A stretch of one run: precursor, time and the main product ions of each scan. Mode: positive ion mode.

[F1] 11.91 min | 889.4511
|| n || Mass || Intensity ||
|| 1 || 226.952 || 1000 ||
|| 2 || 158.965 || 457 ||
|| 3 || 227.088 || 422 ||
|| 4 || 229.141 || 377 ||
|| 5 || 226.126 || 185 ||
|| 6 || 231.089 || 176 ||
|| 7 || 227.157 || 171 ||
|| 8 || 228.159 || 148 ||
|| 9 || 498.907 || 139 ||
|| 10 || 226.779 || 130 ||

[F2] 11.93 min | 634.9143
|| n || Mass || Intensity ||
|| 1 || 226.951 || 1000 ||
|| 2 || 362.928 || 403 ||
|| 3 || 430.917 || 212 ||
|| 4 || 633.375 || 189 ||
|| 5 || 158.963 || 181 ||
|| 6 || 227.950 || 159 ||
|| 7 || 569.313 || 155 ||
|| 8 || 326.303 || 141 ||
|| 9 || 498.898 || 118 ||
|| 10 || 384.321 || 100 ||

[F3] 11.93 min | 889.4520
|| n || Mass || Intensity ||
|| 1 || 226.951 || 1000 ||
|| 2 || 229.142 || 480 ||
|| 3 || 227.089 || 437 ||
|| 4 || 158.966 || 314 ||
|| 5 || 229.106 || 261 ||
|| 6 || 231.082 || 246 ||
|| 7 || 226.126 || 179 ||
|| 8 || 685.443 || 156 ||
|| 9 || 686.437 || 127 ||
|| 10 || 148.032 || 123 ||

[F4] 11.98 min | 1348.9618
|| n || Mass || Intensity ||
|| 1 || 685.435 || 1000 ||
|| 2 || 686.439 || 278 ||
|| 3 || 687.442 || 121 ||
|| 4 || 226.950 || 56 ||
|| 5 || 695.579 || 40 ||
|| 6 || 956.289 || 39 ||
|| 7 || 680.170 || 36 ||
|| 8 || 687.303 || 36 ||
|| 9 || 686.338 || 35 ||
|| 10 || 395.141 || 34 ||

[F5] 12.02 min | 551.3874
|| n || Mass || Intensity ||
|| 1 || 548.538 || 1000 ||
|| 2 || 549.362 || 861 ||
|| 3 || 481.267 || 806 ||
|| 4 || 503.252 || 778 ||
|| 5 || 549.553 || 778 ||
|| 6 || 184.110 || 708 ||
|| 7 || 213.105 || 639 ||
|| 8 || 486.330 || 639 ||
|| 9 || 493.304 || 611 ||
|| 10 || 495.286 || 611 ||

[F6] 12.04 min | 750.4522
|| n || Mass || Intensity ||
|| 1 || 709.381 || 1000 ||
|| 2 || 711.381 || 521 ||
|| 3 || 710.385 || 402 ||
|| 4 || 712.384 || 184 ||
|| 5 || 685.437 || 122 ||
|| 6 || 686.439 || 42 ||
|| 7 || 713.389 || 39 ||
|| 8 || 693.349 || 35 ||

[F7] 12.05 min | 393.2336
|| n || Mass || Intensity ||
|| 1 || 390.186 || 1000 ||
|| 2 || 317.238 || 964 ||
|| 3 || 391.218 || 911 ||
|| 4 || 391.188 || 857 ||
|| 5 || 370.990 || 786 ||
|| 6 || 390.245 || 715 ||
|| 7 || 391.157 || 715 ||
|| 8 || 226.953 || 661 ||
|| 9 || 377.336 || 625 ||

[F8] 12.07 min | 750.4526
|| n || Mass || Intensity ||
|| 1 || 709.382 || 1000 ||
|| 2 || 711.380 || 505 ||
|| 3 || 710.384 || 427 ||
|| 4 || 712.381 || 207 ||
|| 5 || 685.435 || 123 ||
|| 6 || 693.352 || 46 ||
|| 7 || 686.440 || 36 ||
|| 8 || 713.386 || 35 ||

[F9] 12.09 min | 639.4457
|| n || Mass || Intensity ||
|| 1 || 226.957 || 1000 ||
|| 2 || 637.467 || 591 ||
|| 3 || 163.042 || 500 ||
|| 4 || 175.063 || 500 ||
|| 5 || 560.546 || 500 ||
|| 6 || 637.424 || 482 ||
|| 7 || 228.953 || 473 ||
|| 8 || 55.897 || 446 ||
|| 9 || 186.082 || 436 ||
|| 10 || 430.917 || 427 ||

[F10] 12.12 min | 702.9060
|| n || Mass || Intensity ||
|| 1 || 495.265 || 1000 ||
|| 2 || 663.450 || 853 ||
|| 3 || 226.953 || 504 ||
|| 4 || 551.327 || 453 ||
|| 5 || 430.916 || 355 ||
|| 6 || 701.405 || 307 ||
|| 7 || 439.199 || 282 ||
|| 8 || 498.904 || 255 ||
|| 9 || 607.389 || 204 ||
|| 10 || 158.960 || 167 ||

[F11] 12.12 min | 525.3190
|| n || Mass || Intensity ||
|| 1 || 522.591 || 1000 ||
|| 2 || 523.427 || 341 ||
|| 3 || 523.260 || 324 ||
|| 4 || 270.282 || 290 ||
|| 5 || 282.041 || 284 ||
|| 6 || 349.906 || 284 ||
|| 7 || 288.689 || 279 ||
|| 8 || 377.095 || 279 ||
|| 9 || 522.308 || 279 ||
|| 10 || 189.085 || 273 ||

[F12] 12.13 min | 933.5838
|| n || Mass || Intensity ||
|| 1 || 271.077 || 1000 ||
|| 2 || 272.085 || 434 ||
|| 3 || 273.165 || 371 ||
|| 4 || 226.951 || 355 ||
|| 5 || 271.146 || 261 ||
|| 6 || 273.093 || 248 ||
|| 7 || 685.424 || 197 ||
|| 8 || 265.965 || 180 ||
|| 9 || 270.977 || 149 ||
|| 10 || 686.439 || 143 ||

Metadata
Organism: Pseudomonas
Instrument: maXis
Preparation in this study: Bacterial cultures extracted with ethyl acetate or methanol; LC-MS on a maXis qTOF.
Study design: Pseudomonas isolates from human cystic fibrosis lungs were cultured and extracted with ethyl acetate or methanol for metabolomics. Controls are solvent or medium blanks. The design compares extraction solvents across isolates.
Extract: methanol
Dataset: Pseudomonas Isolates HumanLung CF
Repository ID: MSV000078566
